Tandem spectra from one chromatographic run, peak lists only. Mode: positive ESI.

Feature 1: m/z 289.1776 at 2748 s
M/Z,rel. int.
271.187,999
272.207,412
229.133,280
106.103,189
107.063,148
245.234,146
247.241,116
233.217,115
113.964,109
201.097,103
231.035,98
228.129,96
193.136,91
95.057,87
189.084,77
244.051,68
255.202,67
253.253,64

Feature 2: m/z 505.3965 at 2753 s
M/Z,rel. int.
497.307,999
488.555,629
417.291,536
443.524,489
492.485,387
461.353,353
486.429,345
399.086,321
365.196,309
433.405,296
319.349,266
431.380,259
217.189,242
394.394,229
205.122,224
295.354,195
123.021,194
291.225,193

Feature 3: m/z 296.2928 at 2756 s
M/Z,rel. int.
265.265,999
279.260,901
264.254,763
278.185,573
180.049,462
97.097,421
194.181,308
138.038,300
261.303,290
152.052,259
166.195,247
111.096,232
96.116,229
208.209,208
124.142,184
83.075,167
222.244,136
71.094,131

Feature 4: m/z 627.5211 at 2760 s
M/Z,rel. int.
340.276,999
341.307,609
339.277,474
315.104,161
609.505,123
314.290,121
270.185,67
469.461,59
569.524,56
370.301,54
269.280,51
203.179,44
585.022,43
313.300,41

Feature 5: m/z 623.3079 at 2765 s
M/Z,rel. int.
606.331,999
267.195,795
321.994,548
605.721,446
604.455,89
567.396,79
249.213,57
563.388,56

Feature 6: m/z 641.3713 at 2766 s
M/Z,rel. int.
517.531,999
624.572,257
623.545,242
605.658,49
469.493,44

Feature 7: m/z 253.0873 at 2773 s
M/Z,rel. int.
194.974,999
235.145,888
210.896,615
59.006,545
193.010,430
196.168,220
207.168,172
217.134,153
236.166,97
168.936,83
137.116,57
174.977,55
225.184,49
109.111,49
123.079,47
139.077,41

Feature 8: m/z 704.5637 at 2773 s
M/Z,rel. int.
184.073,999
185.076,260
186.077,219
124.999,50

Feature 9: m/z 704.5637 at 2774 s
M/Z,rel. int.
184.010,999
185.026,368
186.019,289
686.629,153

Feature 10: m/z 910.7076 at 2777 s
M/Z,rel. int.
650.628,999
648.635,371
649.635,354
283.037,350
651.676,263
285.075,186
284.059,153
851.842,132
711.559,126
647.707,114
825.675,101
791.584,99
723.840,97
808.867,91
700.870,87
850.382,73
626.614,73
765.388,68

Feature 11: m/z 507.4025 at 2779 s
M/Z,rel. int.
489.474,999
449.893,174
447.363,155
490.498,133
488.554,68
225.025,67
475.467,53
471.446,50

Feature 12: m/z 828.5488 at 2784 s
M/Z,rel. int.
183.937,999
810.603,214
741.477,195
622.362,129
811.620,79
629.586,79
785.540,69
794.770,50
768.594,48
769.618,40

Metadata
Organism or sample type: Homo sapiens
Instrument: LTQ Orbitrap Velos
Method: lipidomics, positive mode
Material: Calu-3 2B4 cells
Treatment: MERS-CoV delta35 mutant infection
Time: 0 hours
Title: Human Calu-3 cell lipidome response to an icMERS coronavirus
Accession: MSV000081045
